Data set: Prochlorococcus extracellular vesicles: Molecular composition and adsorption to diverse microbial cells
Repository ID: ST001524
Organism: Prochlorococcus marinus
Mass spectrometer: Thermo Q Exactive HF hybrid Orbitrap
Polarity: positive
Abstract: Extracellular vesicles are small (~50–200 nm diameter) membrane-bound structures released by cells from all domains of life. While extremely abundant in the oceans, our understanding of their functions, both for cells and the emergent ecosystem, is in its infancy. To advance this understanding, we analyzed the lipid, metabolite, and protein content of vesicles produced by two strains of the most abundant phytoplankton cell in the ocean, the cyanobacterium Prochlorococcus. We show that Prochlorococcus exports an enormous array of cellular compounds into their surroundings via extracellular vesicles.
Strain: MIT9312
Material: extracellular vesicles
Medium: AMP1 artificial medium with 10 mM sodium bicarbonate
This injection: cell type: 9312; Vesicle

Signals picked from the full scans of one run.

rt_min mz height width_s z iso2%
0.04 167.055 1.6e5 4 - -
0.05 103.076 3.7e5 5 - -
0.05 153.091 3.3e5 7 - -
0.05 167.107 2.9e5 7 - -
0.05 155.107 2.8e5 7 - -
0.05 133.065 2.2e5 6 - -
0.05 141.127 2.1e5 6 - -
0.05 129.127 2.0e5 7 - -
0.05 109.029 1.9e5 6 - -
0.05 104.050 1.8e5 5 - -
0.05 125.023 1.6e5 6 - -
0.05 120.089 1.3e5 4 - -
0.05 127.039 1.2e5 7 - -
0.05 129.055 1.2e5 7 - -
0.05 117.055 1.2e5 3 - -
0.05 175.054 1.1e5 6 - -
0.05 155.070 1.1e5 7 - -
0.05 183.174 1.1e5 4 - -
0.05 143.070 1.1e5 6 - -
0.05 133.086 1.1e5 6 - -
0.05 141.055 1.1e5 6 - -
0.05 131.071 1.0e5 6 - -
0.05 147.044 8.7e4 7 - -
0.05 217.108 6.7e4 4 - -
0.05 159.080 6.2e4 4 - -
0.05 223.169 5.3e4 3 - -
0.05 189.091 5.3e4 3 - -
0.05 213.221 4.6e4 3 - -
0.05 120.094 3.9e4 4 - -
0.07 109.065 5.5e5 7 - -
0.07 169.122 4.6e5 6 1 -
0.07 127.112 4.6e5 6 - -
0.07 125.060 4.1e5 7 - -
0.07 97.102 3.9e5 6 - -
0.07 139.075 3.4e5 7 - -
0.07 157.122 2.6e5 6 - -
0.07 149.060 2.5e5 7 - -
0.07 116.053 2.4e5 5 - -
0.07 135.044 2.3e5 7 - -
0.07 167.143 1.3e5 6 - -
